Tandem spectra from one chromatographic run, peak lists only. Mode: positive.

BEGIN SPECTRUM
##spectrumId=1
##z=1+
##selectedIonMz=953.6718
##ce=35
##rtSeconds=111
peak_mz|rel. int. [%]
105.9616|1.3
105.9662|1.8
173.4607|2.8
953.6699|100.0
END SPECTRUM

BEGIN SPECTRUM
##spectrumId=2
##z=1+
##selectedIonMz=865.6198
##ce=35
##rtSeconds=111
peak_mz|rel. int. [%]
96.1782|1.1
96.1822|1.7
173.4546|1.1
173.4648|1.4
865.6180|100.0
END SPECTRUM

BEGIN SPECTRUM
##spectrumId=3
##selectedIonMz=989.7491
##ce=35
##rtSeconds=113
peak_mz|rel. int. [%]
129.8578|18.4
142.8450|18.5
199.1591|22.4
270.2734|21.7
989.7424|100.0
END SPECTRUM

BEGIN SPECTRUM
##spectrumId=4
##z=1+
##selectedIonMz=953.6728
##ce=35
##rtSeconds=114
peak_mz|rel. int. [%]
105.9616|1.3
105.9662|1.7
291.0868|0.5
301.2746|0.5
475.7301|0.5
590.3991|0.5
675.9316|0.5
733.9882|0.5
953.6699|100.0
END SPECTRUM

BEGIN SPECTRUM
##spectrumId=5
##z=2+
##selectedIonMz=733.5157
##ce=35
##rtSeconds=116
peak_mz|rel. int. [%]
133.0853|100.0
134.0883|7.1
155.0983|10.1
173.4561|20.7
173.4653|10.6
175.0959|7.2
177.1113|53.1
199.1245|8.6
221.1374|31.3
229.6505|8.0
243.1501|18.8
251.6637|5.7
265.1631|7.0
309.1893|11.3
313.3094|16.4
345.6967|6.7
353.2170|12.7
357.3351|8.9
397.2422|9.2
466.8880|7.7
492.5829|6.4
725.0034|14.3
725.5035|22.6
733.5181|36.6
820.3181|6.1
873.5390|6.1
916.5638|7.3
925.2596|6.4
943.5728|8.8
961.5973|6.1
1004.6235|15.5
1049.6400|7.0
1096.7903|11.8
1140.8105|9.8
1229.8815|8.6
1316.9297|7.4
END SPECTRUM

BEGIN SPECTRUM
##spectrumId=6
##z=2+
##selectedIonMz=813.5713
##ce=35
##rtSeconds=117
peak_mz|rel. int. [%]
147.3358|30.6
147.3445|31.3
147.3540|44.6
147.3641|44.6
147.3724|44.8
147.3822|22.9
152.1082|22.9
156.4577|18.3
156.5035|19.3
168.1052|23.3
173.4603|55.9
177.1112|84.6
221.1378|54.8
224.5370|20.9
243.1505|29.4
265.1653|20.2
315.3463|23.8
341.3408|54.4
385.3685|34.8
411.1182|23.6
455.1240|23.4
472.6024|22.6
474.8152|25.1
484.1157|23.3
723.9440|24.1
805.0578|24.5
813.5707|100.0
827.4278|25.4
916.5608|39.5
1181.7218|39.5
1186.0699|23.3
1248.6152|29.8
1298.1611|24.0
1344.9502|37.1
1345.9509|35.7
1389.9762|30.2
END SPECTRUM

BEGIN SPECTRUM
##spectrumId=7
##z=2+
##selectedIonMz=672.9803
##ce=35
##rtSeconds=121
peak_mz|rel. int. [%]
131.0698|10.9
133.0853|100.0
155.0985|11.0
160.0077|6.9
173.4548|24.5
173.4642|36.3
177.1115|51.7
181.3683|7.1
199.1245|16.6
221.1377|31.2
229.6506|8.4
256.8922|7.1
265.1636|11.1
279.2315|9.9
282.6827|7.6
283.1738|9.0
290.3275|7.2
293.2093|8.4
306.2409|9.3
307.2369|7.5
308.2204|10.2
332.6349|8.9
397.2403|9.4
478.7003|9.1
499.4403|7.9
527.2612|9.0
612.4164|8.1
630.1866|7.9
710.6392|9.3
837.2490|8.8
872.5378|9.7
944.2769|8.9
992.7444|11.0
1080.7903|16.6
1305.8679|11.2
1322.8885|10.4
END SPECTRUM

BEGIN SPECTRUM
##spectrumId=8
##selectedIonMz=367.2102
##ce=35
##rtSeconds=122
peak_mz|rel. int. [%]
67.0539|7.9
69.0696|4.5
79.0539|9.3
79.0830|4.6
81.0694|14.5
86.0958|8.2
93.0694|8.0
95.0852|7.3
104.0700|13.1
105.0695|5.0
109.1006|5.4
133.1004|4.6
137.0958|4.1
140.1065|6.7
232.2741|3.9
253.0240|4.8
285.1856|5.3
331.1883|6.8
349.1981|5.5
349.2492|9.6
367.2087|100.0
END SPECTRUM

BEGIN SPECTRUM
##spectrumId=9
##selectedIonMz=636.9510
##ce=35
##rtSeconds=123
peak_mz|rel. int. [%]
89.0592|100.0
93.9167|37.3
104.9181|33.3
133.0851|81.8
139.0996|33.7
151.0874|32.6
225.7594|34.3
331.3278|35.6
381.2454|38.0
420.9902|60.0
422.8082|35.3
579.0251|34.7
592.8738|40.6
END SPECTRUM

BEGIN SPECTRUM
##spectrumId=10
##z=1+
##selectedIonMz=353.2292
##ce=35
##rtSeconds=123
peak_mz|rel. int. [%]
90.0543|0.5
95.0851|0.6
353.2288|100.0
END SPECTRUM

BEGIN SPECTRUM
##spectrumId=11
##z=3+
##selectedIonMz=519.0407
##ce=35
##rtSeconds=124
peak_mz|rel. int. [%]
133.0853|100.0
134.0887|7.1
147.1165|5.8
171.1010|9.8
173.4583|36.9
177.1113|53.0
184.5138|6.1
199.1247|19.0
213.6969|7.1
221.1376|40.5
242.6279|7.3
243.1505|15.2
251.6895|7.0
259.2042|7.5
265.1640|14.8
277.2151|57.4
278.2183|22.9
295.2256|63.5
296.2282|20.8
309.1899|14.1
312.2309|7.5
315.1943|7.5
341.3416|14.0
353.2154|7.1
385.3658|7.0
564.3579|9.9
568.8511|9.2
591.3596|7.9
723.4273|7.4
END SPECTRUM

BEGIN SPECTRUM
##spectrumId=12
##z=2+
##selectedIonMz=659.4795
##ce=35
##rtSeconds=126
peak_mz|rel. int. [%]
119.0852|3.5
121.1008|5.0
124.8325|3.1
125.0953|4.7
133.0854|8.6
138.9842|3.3
149.1318|6.5
151.1108|4.7
155.1060|15.8
161.1316|6.2
172.3115|3.6
173.1168|6.3
173.4587|25.6
177.1110|8.2
179.1426|4.7
179.8854|3.5
189.1109|5.2
195.1370|11.5
213.1475|7.9
241.1951|4.4
250.7407|3.9
259.2048|7.5
261.1670|3.6
277.2151|100.0
295.2257|79.0
363.9328|4.6
398.8737|4.5
449.3246|4.3
471.3482|4.5
489.3567|8.6
541.3976|3.6
616.2576|4.4
END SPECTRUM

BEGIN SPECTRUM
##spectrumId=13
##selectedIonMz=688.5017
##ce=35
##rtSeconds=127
peak_mz|rel. int. [%]
89.0591|5.3
95.0853|4.5
105.1309|4.1
355.2447|100.0
356.2483|91.3
384.2718|4.5
386.1580|3.7
429.9257|4.1
442.4756|4.1
671.2777|4.1
END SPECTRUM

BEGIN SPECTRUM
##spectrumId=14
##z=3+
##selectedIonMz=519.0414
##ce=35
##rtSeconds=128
peak_mz|rel. int. [%]
131.0695|4.9
133.0853|100.0
146.0934|7.1
173.4578|32.8
173.4666|6.6
175.0956|8.6
177.1114|56.5
199.1244|16.3
199.6268|4.0
221.1375|28.5
239.1484|5.9
243.1505|12.2
265.1628|9.0
277.2155|6.5
283.1739|9.0
309.1888|11.5
353.2171|8.6
385.3649|5.8
397.2430|4.1
423.5980|5.5
482.3257|4.5
501.3331|7.2
503.3062|7.0
547.3313|9.2
591.3555|6.5
608.3832|3.9
635.3815|5.2
652.4079|5.3
696.4336|4.0
741.4645|4.2
767.4590|5.8
769.5444|7.2
816.6392|4.5
824.5569|4.6
1020.8563|4.2
1413.6298|4.3
END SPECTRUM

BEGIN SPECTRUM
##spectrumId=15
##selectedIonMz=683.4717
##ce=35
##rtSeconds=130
peak_mz|rel. int. [%]
89.0591|2.1
351.2130|7.7
353.2287|100.0
355.2443|6.8
END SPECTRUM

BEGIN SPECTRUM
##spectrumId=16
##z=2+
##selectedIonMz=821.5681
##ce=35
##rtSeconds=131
peak_mz|rel. int. [%]
159.7941|8.1
164.5953|8.0
173.4484|13.1
173.4582|100.0
173.4693|19.6
177.1114|25.9
221.1374|14.4
242.6893|8.6
266.2957|7.7
276.8722|7.7
359.6917|9.4
413.3674|9.4
497.0889|8.9
600.9463|9.3
601.4282|8.7
1257.8683|12.0
1586.0348|11.7
END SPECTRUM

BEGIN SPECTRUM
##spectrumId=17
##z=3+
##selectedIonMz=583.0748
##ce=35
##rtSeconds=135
peak_mz|rel. int. [%]
144.1786|11.4
173.4544|14.8
173.4621|44.9
175.0953|22.0
177.1111|100.0
180.3813|11.5
199.1244|28.1
221.1372|43.0
235.6732|13.4
246.9752|16.7
265.1643|16.3
270.7703|14.5
284.0707|14.4
308.0156|13.9
313.3083|19.3
319.9175|13.6
353.2151|13.7
357.3360|26.4
363.7898|22.0
403.7272|16.6
445.4738|15.5
495.7409|17.4
608.2933|17.5
627.1884|17.0
636.4071|16.1
790.1595|15.6
947.6734|17.0
END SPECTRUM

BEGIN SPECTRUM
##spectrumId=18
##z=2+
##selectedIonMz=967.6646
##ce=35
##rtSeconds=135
peak_mz|rel. int. [%]
161.1166|13.9
173.4576|79.6
173.4676|17.7
175.0956|17.3
177.1113|71.0
199.1244|13.7
207.6379|11.4
221.1374|44.6
239.1481|8.6
265.1625|11.0
283.1737|11.2
297.3146|9.1
309.1897|9.0
341.3407|23.5
353.2165|14.9
385.3665|14.3
397.2423|13.6
770.4149|8.6
959.1471|8.9
959.6478|39.3
967.6599|100.0
1180.7214|11.8
1224.7494|15.2
1268.7737|9.6
1312.7944|9.7
1313.8055|10.7
1389.9812|10.1
1434.0032|11.8
1478.0211|13.9
1533.9141|9.0
1566.0815|9.2
1610.1096|15.4
1653.1348|9.1
1654.1309|14.3
1698.1575|11.1
1878.2097|17.7
END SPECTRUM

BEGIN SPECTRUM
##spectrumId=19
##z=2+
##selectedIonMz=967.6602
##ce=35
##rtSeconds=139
peak_mz|rel. int. [%]
161.1166|5.1
167.2300|3.4
167.6366|3.6
173.4591|7.5
175.0960|6.8
177.1114|31.5
199.1244|4.1
221.1376|18.7
227.9957|3.8
229.6507|3.7
265.1639|5.2
274.8207|4.6
309.1897|6.9
341.3403|8.0
353.2161|7.1
355.7925|3.9
385.3669|7.1
438.2594|3.6
441.2692|4.3
485.2943|4.3
565.3158|4.1
959.1461|12.9
959.6486|9.5
960.5865|3.8
967.6603|100.0
1152.9866|4.4
1212.8781|5.6
1344.9473|4.3
1388.9872|6.4
1421.4280|4.5
1444.8845|7.7
1477.0198|7.7
1488.9103|5.1
1565.0813|6.5
1566.0806|6.5
1653.1309|5.1
END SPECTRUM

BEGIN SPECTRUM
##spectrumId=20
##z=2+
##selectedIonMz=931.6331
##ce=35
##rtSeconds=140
peak_mz|rel. int. [%]
150.3180|15.3
166.4048|19.9
173.4635|60.2
177.1112|75.8
219.4694|17.0
221.1375|67.0
222.6269|20.7
239.0000|17.7
353.2155|25.8
357.3337|25.7
396.7004|20.6
571.8293|19.4
643.0858|20.3
793.0309|23.0
923.6222|34.1
931.6290|100.0
1124.0040|24.1
1537.0385|22.6
END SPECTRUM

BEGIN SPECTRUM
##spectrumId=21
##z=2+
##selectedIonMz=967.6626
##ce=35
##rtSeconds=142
peak_mz|rel. int. [%]
153.3976|8.4
162.0681|7.8
163.4585|7.4
173.4610|96.5
177.1113|32.3
180.8616|8.0
181.1672|8.2
199.1242|7.8
221.1371|16.0
333.0963|8.2
375.6964|8.4
468.8697|9.9
495.1590|8.7
886.7301|9.4
959.1414|13.1
967.6603|100.0
1051.8840|9.0
1207.6780|8.9
1357.5822|10.7
1477.0017|9.6
1867.1086|10.4
1919.4572|17.7
END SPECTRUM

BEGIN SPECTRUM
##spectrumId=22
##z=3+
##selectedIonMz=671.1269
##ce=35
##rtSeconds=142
peak_mz|rel. int. [%]
173.4599|8.1
177.1113|100.0
199.1245|31.2
199.6258|9.4
221.1374|62.5
229.6507|15.9
243.1505|13.5
251.6638|17.2
265.1632|14.1
269.2826|8.7
283.1738|18.4
309.1897|11.5
313.3089|26.3
341.7756|9.8
342.2772|8.2
353.2157|23.0
357.3354|22.5
363.7887|7.9
397.2418|13.7
740.4603|9.2
744.9517|9.7
753.9708|7.9
784.4875|8.9
797.4938|8.2
844.0801|8.2
865.5931|11.0
866.0944|13.3
872.5360|7.9
887.6041|10.7
888.1052|11.9
909.6183|8.6
910.1185|12.7
964.7100|8.1
1008.7385|7.9
1096.7881|9.1
1140.8120|10.5
END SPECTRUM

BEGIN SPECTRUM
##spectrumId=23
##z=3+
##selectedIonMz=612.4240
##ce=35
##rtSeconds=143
peak_mz|rel. int. [%]
153.3170|20.0
173.4628|98.5
177.1113|100.0
199.1241|30.3
221.1377|54.9
353.7069|21.8
372.0173|21.2
386.9641|25.3
516.9595|24.3
595.4758|44.3
809.6659|22.9
916.5634|27.9
1209.7570|31.2
1359.8962|23.7
1645.7037|27.5
END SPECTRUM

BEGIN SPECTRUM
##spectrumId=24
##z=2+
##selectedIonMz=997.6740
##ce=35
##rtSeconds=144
peak_mz|rel. int. [%]
169.5409|4.7
173.4582|30.8
175.0958|10.6
176.5738|5.7
177.1113|39.2
180.6599|5.2
194.7421|5.1
199.1249|6.7
210.5465|5.8
211.5633|5.8
221.1371|17.9
229.6508|5.5
241.7647|5.4
243.1503|6.4
251.6641|7.6
313.3094|10.3
357.3364|10.4
367.0661|6.0
384.5594|6.8
430.5892|6.4
480.7087|6.4
600.7745|6.9
731.9744|6.2
989.1584|16.2
989.6650|8.2
997.6760|100.0
1200.8784|6.4
1404.9636|7.6
1625.0999|9.5
1801.2181|8.3
END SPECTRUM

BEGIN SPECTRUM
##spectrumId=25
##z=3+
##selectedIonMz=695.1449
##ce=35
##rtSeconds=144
peak_mz|rel. int. [%]
163.4234|11.7
167.1583|11.2
170.4509|10.2
173.4547|65.7
173.4642|100.0
177.1113|17.6
182.5832|12.7
204.7923|12.8
221.1375|22.8
226.1883|12.4
240.1283|11.6
270.7860|14.3
308.7199|14.1
342.9846|13.7
355.7881|14.2
532.2119|16.3
689.4723|13.9
904.6863|17.0
905.5925|16.2
912.2898|14.8
1202.9287|15.3
1538.4601|15.2
END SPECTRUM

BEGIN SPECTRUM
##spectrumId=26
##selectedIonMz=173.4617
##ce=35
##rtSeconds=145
peak_mz|rel. int. [%]
53.0460|31.6
67.0538|100.0
70.0648|86.7
94.8767|27.4
100.0753|44.0
109.1007|54.4
118.0005|32.3
128.0701|69.7
166.9763|31.2
END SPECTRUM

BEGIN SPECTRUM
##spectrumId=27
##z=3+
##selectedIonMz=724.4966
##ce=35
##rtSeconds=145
peak_mz|rel. int. [%]
161.1166|8.1
173.4629|28.7
175.0958|11.6
177.1114|100.0
199.1246|31.4
199.6259|9.1
207.6373|9.5
221.1375|66.7
229.6510|12.3
243.1504|11.8
251.6632|13.8
265.1634|20.4
283.1739|17.2
309.1902|17.8
327.2018|8.8
341.3408|24.3
353.2170|14.1
355.7914|10.2
385.3675|17.5
397.2433|13.6
719.1518|10.3
724.4970|28.9
784.4869|8.2
841.5240|8.6
855.5175|12.7
863.5394|9.6
899.5424|8.4
968.1628|21.9
968.6625|8.9
1004.6157|10.8
1012.1909|11.8
1124.8219|10.1
1181.8680|8.5
1256.8977|9.3
1268.7756|11.1
1919.3400|11.7
END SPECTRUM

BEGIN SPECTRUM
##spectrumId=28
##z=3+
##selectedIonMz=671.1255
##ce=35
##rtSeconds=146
peak_mz|rel. int. [%]
171.0846|12.3
173.4551|81.9
173.4648|96.0
177.1113|100.0
199.1242|24.6
210.7921|14.6
221.1378|40.4
251.6637|22.7
264.6722|17.0
270.8394|22.4
309.1898|25.0
313.3094|37.5
350.8127|16.0
353.2145|28.9
357.3358|25.8
387.9032|16.8
415.2198|15.8
449.2237|14.7
665.9222|17.1
671.1273|22.8
797.4979|16.9
843.5760|17.6
959.7414|16.6
1004.6152|22.8
1048.6453|20.0
1225.1406|17.2
1263.2344|19.3
END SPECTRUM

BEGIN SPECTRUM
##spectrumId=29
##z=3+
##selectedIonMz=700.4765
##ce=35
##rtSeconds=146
peak_mz|rel. int. [%]
173.4622|31.7
177.1113|100.0
199.1243|28.9
221.1375|63.6
229.6507|15.6
243.1511|21.4
265.1633|24.6
273.3386|9.8
309.1899|20.2
313.3086|24.2
319.7619|11.2
341.7748|12.1
342.2780|10.7
353.2161|15.2
355.9512|10.1
357.3356|19.9
397.2470|9.7
683.5256|19.5
715.6899|9.7
766.8109|10.3
819.5005|11.4
866.0935|12.5
872.5386|11.5
887.5998|17.3
909.6182|16.8
931.6315|22.2
953.6424|15.7
954.1507|10.2
976.1603|11.1
988.3107|10.0
1085.4520|10.7
1096.7898|10.0
1140.8158|12.3
1293.9393|10.8
1369.8497|11.0
1696.1832|11.2
END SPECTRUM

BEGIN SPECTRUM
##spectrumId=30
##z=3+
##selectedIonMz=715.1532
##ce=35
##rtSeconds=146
peak_mz|rel. int. [%]
173.4596|100.0
175.0956|16.7
177.1115|93.1
178.1149|12.1
199.1249|24.0
221.1376|72.1
229.6506|13.2
243.1506|26.3
251.6643|9.9
265.1642|23.6
273.6767|13.1
283.1738|15.7
302.0569|9.8
309.1911|17.6
313.3080|12.0
319.7646|10.0
327.2034|10.2
341.7759|13.2
357.3340|22.3
363.7900|16.7
369.2240|19.2
397.2410|13.4
463.4005|10.4
563.5096|8.4
578.0884|11.1
709.4738|11.2
712.5045|9.5
811.4879|11.8
819.5053|12.4
828.5107|11.7
829.3041|10.0
863.5321|15.0
976.6581|13.2
998.1739|18.6
1048.6343|10.9
1185.8428|12.3
END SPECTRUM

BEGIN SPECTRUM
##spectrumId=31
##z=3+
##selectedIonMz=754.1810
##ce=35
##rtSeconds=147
peak_mz|rel. int. [%]
173.2284|20.9
173.4637|100.0
177.1113|99.9
185.8007|27.7
192.7939|27.8
212.5828|26.6
221.0626|26.7
221.1371|29.8
222.2914|29.5
302.2933|24.9
333.9807|26.6
341.3405|41.2
357.7046|25.7
398.1169|25.7
400.6826|24.2
424.7881|25.7
426.9297|27.4
480.0369|26.4
872.5412|32.8
1424.4271|32.9
1919.3356|52.2
END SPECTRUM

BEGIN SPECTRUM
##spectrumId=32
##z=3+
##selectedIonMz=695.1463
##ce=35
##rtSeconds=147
peak_mz|rel. int. [%]
173.2194|21.1
173.4550|38.6
173.4642|66.2
177.1112|100.0
188.8666|18.3
215.4548|18.9
221.1373|66.1
229.6503|39.9
300.6269|19.2
309.1898|21.9
317.7046|20.6
341.3408|45.3
351.2122|32.2
367.2080|59.1
421.8317|26.1
449.2794|19.8
536.2956|23.5
540.4305|24.2
797.9911|23.8
1418.8798|23.9
1539.8602|23.9
END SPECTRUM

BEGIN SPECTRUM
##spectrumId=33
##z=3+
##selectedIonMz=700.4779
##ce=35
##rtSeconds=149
peak_mz|rel. int. [%]
156.0025|15.1
173.4590|35.4
177.1112|100.0
178.1793|14.6
199.1243|22.5
202.6207|18.6
221.1369|43.1
229.3215|18.1
251.6643|18.9
313.3084|22.2
319.8109|18.8
349.4468|24.3
683.5287|63.2
842.0156|21.0
859.4764|19.6
1855.7333|20.3
END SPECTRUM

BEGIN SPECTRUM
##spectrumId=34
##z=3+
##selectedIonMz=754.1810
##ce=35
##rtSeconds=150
peak_mz|rel. int. [%]
166.1509|18.4
173.4557|71.6
173.4650|40.5
175.3475|23.1
177.1115|100.0
204.9885|23.5
221.1373|55.7
306.6975|24.5
440.6098|29.5
624.7426|27.2
631.2517|26.0
706.1436|29.9
918.8011|25.7
1234.1886|28.7
1292.3153|29.5
1422.2617|26.4
END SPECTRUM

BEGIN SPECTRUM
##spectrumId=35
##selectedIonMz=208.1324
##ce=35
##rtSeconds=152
peak_mz|rel. int. [%]
55.0539|5.8
70.0284|7.0
85.0163|5.1
95.0850|9.3
96.0436|5.2
106.0646|11.0
107.0726|5.0
120.0803|7.7
148.1828|4.6
149.1189|4.8
162.1271|6.1
166.1219|5.9
190.0966|8.2
190.1219|13.0
208.1325|100.0
END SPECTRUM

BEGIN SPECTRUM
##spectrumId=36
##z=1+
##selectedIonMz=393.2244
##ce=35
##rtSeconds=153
peak_mz|rel. int. [%]
71.0487|3.4
87.8952|3.9
95.0850|4.5
119.9788|4.0
143.8575|3.9
214.8826|3.5
318.2418|6.8
349.2816|9.2
375.2135|9.7
375.2384|3.9
375.2692|3.7
393.2239|100.0
END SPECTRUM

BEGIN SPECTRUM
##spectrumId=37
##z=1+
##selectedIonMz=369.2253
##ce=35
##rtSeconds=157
peak_mz|rel. int. [%]
67.0538|6.0
70.0647|3.2
71.0851|3.6
79.0537|4.1
81.0694|9.7
83.0486|3.6
83.0850|2.9
91.0536|4.1
93.0693|6.0
95.0485|3.0
95.0849|9.5
99.0799|3.0
100.1115|10.0
105.0692|7.8
107.0487|3.3
107.0851|3.2
109.0641|4.9
109.1006|3.6
111.0435|3.0
119.0848|5.2
121.1005|2.9
125.0589|3.1
131.0848|4.6
137.0589|4.6
179.1419|9.0
203.1419|3.6
205.1578|4.5
223.0853|7.5
297.1833|4.6
307.2734|3.2
315.1944|6.5
324.3250|4.9
333.2050|5.8
351.1687|4.3
351.2630|4.9
369.2238|100.0
END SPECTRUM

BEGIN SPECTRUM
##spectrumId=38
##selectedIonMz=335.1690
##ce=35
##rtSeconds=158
peak_mz|rel. int. [%]
67.0538|57.2
71.0852|27.1
72.0804|33.7
79.0538|46.1
81.0694|82.5
87.0436|38.0
91.0539|40.8
93.0694|62.1
95.0848|42.6
105.0694|57.8
107.0850|35.7
109.1006|29.1
117.0693|48.0
119.0849|63.5
121.1005|36.6
131.0846|33.9
133.1004|29.6
137.0451|38.0
143.0851|28.0
145.1005|34.3
147.0799|30.5
151.0859|28.5
155.0847|40.2
161.1320|28.8
175.1476|27.1
183.1160|31.5
187.1473|35.8
208.1070|79.5
210.1233|33.9
236.1021|45.6
299.1987|73.4
317.1839|28.8
317.2079|33.0
317.2284|37.2
317.2580|32.5
335.1696|100.0
END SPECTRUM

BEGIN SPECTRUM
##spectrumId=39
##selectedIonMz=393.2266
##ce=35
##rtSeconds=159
peak_mz|rel. int. [%]
73.9056|5.0
88.1114|5.4
288.1948|33.6
306.2053|100.0
375.2715|9.2
375.2976|10.9
END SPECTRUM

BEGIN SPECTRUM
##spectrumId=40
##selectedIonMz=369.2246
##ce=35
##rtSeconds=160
peak_mz|rel. int. [%]
63.0101|3.0
81.0694|4.7
100.1114|3.5
136.1582|3.4
143.9001|3.1
172.9837|3.1
184.9369|3.2
206.8547|3.3
369.2244|100.0
END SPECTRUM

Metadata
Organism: Homo sapiens
Instrument: Obitrap ID-X Tribrid
Study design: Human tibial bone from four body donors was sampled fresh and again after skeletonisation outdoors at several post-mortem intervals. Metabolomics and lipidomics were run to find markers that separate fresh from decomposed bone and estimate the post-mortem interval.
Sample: time: 872 days post-mortem; clinical group: deceased body donor; decomposition stage: Skeletonised; material: tibial bone; method: HILIC, positive ESI, metabolomics
Project: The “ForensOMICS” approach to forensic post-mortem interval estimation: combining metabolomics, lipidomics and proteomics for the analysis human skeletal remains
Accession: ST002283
